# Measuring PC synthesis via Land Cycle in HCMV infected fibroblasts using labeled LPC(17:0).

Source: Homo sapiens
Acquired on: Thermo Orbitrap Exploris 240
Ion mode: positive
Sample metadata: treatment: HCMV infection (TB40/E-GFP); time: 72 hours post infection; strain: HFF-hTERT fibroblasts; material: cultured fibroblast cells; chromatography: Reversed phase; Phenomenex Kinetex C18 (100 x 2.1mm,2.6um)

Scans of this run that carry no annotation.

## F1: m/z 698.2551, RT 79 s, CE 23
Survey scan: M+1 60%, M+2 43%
++++ (> 70 %): m/z 106.846, 659.281, 566.561, 213.243, 265.719

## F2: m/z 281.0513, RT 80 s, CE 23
++++ (> 70 %): m/z 281.051
+++ (30–70 %): m/z 260.218, 241.203, 50.916, 219.912, 129.013, 155.165, 131.159

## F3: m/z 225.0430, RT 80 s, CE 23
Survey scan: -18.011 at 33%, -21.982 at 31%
++++ (> 70 %): m/z 225.043
+++ (30–70 %): m/z 94.996, 144.918, 64.925

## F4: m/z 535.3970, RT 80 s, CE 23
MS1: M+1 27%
++++ (> 70 %): m/z 535.396
+++ (30–70 %): m/z 299.062, 415.036, 503.108
++ (10–30 %): m/z 281.051, 283.096

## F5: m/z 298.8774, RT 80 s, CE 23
++++ (> 70 %): m/z 132.933, 62.018, 207.046, 63.048, 147.824, 72.936, 117.157

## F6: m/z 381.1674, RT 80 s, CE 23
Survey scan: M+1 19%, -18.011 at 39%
++++ (> 70 %): m/z 381.167
+ (≤ 10 %): m/z 166.187, 159.093, 90.879

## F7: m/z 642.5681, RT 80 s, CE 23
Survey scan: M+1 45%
++++ (> 70 %): m/z 91.244, 265.930, 109.659, 189.669, 92.012, 91.152

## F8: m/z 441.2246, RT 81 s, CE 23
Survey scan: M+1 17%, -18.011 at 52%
++++ (> 70 %): m/z 441.225
+ (≤ 10 %): m/z 271.782, 105.050, 340.362, 66.931, 115.000

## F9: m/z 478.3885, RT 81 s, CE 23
++++ (> 70 %): m/z 202.089
+++ (30–70 %): m/z 297.823, 240.231, 174.134, 343.958

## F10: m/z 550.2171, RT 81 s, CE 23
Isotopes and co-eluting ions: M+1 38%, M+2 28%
++++ (> 70 %): m/z 202.066, 100.960
+++ (30–70 %): m/z 134.965, 167.203, 98.131, 523.666, 311.977

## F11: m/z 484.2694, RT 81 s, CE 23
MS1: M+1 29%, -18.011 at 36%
++++ (> 70 %): m/z 203.085
++ (10–30 %): m/z 464.964, 255.027, 389.418

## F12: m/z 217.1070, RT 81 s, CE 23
++++ (> 70 %): m/z 217.107
++ (10–30 %): m/z 155.070, 202.089

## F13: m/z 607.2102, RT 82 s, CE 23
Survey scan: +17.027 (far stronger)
++++ (> 70 %): m/z 551.325
+++ (30–70 %): m/z 239.094, 221.084, 295.103, 349.184, 155.945, 592.958, 90.984, 313.113, 66.896

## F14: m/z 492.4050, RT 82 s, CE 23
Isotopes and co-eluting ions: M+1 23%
++++ (> 70 %): m/z 370.485, 263.884, 84.871, 121.521, 217.607, 95.264, 77.521, 444.188, 84.519, 66.752

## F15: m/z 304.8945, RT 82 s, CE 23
++++ (> 70 %): m/z 176.003, 301.629, 231.664, 123.264, 59.557, 54.520, 102.011, 134.345, 109.535, 135.079

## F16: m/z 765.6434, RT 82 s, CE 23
++++ (> 70 %): m/z 765.641
++ (10–30 %): m/z 80.948, 653.956, 114.882

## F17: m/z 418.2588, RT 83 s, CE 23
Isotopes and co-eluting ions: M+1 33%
++++ (> 70 %): m/z 55.927, 302.226, 199.027, 76.991, 313.701

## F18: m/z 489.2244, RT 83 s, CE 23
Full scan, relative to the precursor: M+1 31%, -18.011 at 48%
++++ (> 70 %): m/z 489.225
++ (10–30 %): m/z 94.094, 292.008, 110.039, 55.070, 116.156, 413.290, 162.133

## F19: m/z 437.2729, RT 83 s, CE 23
++++ (> 70 %): m/z 202.065
+++ (30–70 %): m/z 357.277, 200.922, 83.983

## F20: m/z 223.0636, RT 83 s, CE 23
++++ (> 70 %): m/z 223.064
++ (10–30 %): m/z 202.066, 202.089
+ (≤ 10 %): m/z 80.076, 162.067, 61.015, 180.191

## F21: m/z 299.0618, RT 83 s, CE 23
++++ (> 70 %): m/z 299.061
+++ (30–70 %): m/z 216.992, 281.051, 72.103

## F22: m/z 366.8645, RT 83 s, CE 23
++++ (> 70 %): m/z 82.914, 142.570, 267.189, 220.302, 184.772, 105.602, 115.701, 80.346

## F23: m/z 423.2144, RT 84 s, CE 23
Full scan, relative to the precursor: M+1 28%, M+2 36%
++++ (> 70 %): m/z 423.214
++ (10–30 %): m/z 80.948, 305.723, 80.933, 111.874, 228.768

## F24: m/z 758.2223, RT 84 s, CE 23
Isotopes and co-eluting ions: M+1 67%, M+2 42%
++++ (> 70 %): m/z 299.062, 503.108
+++ (30–70 %): m/z 429.089, 415.038, 355.070, 281.051, 359.028
++ (10–30 %): m/z 239.095, 221.085, 80.948

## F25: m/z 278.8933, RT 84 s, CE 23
++++ (> 70 %): m/z 80.948
++ (10–30 %): m/z 149.023, 187.157, 92.083

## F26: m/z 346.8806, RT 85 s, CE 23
++++ (> 70 %): m/z 117.901, 64.427, 53.154, 74.582, 130.076, 93.168

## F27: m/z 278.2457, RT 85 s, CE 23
++++ (> 70 %): m/z 278.246, 80.948
++ (10–30 %): m/z 112.015, 268.993, 52.898, 143.829

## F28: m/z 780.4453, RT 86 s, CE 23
++++ (> 70 %): m/z 430.696, 548.611
+++ (30–70 %): m/z 488.655, 546.615, 432.694, 490.653, 606.571, 372.737, 428.700
++ (10–30 %): m/z 604.572

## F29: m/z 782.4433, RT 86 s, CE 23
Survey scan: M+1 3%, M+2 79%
++++ (> 70 %): m/z 432.693, 490.652, 430.696
+++ (30–70 %): m/z 548.611, 550.608, 488.655, 606.567, 434.690
++ (10–30 %): m/z 256.820, 372.738

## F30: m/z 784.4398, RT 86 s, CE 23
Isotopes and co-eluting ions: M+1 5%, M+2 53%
++++ (> 70 %): m/z 432.694
+++ (30–70 %): m/z 434.691, 550.608, 490.652, 548.611, 430.697, 374.735
++ (10–30 %): m/z 256.820, 608.567, 552.603
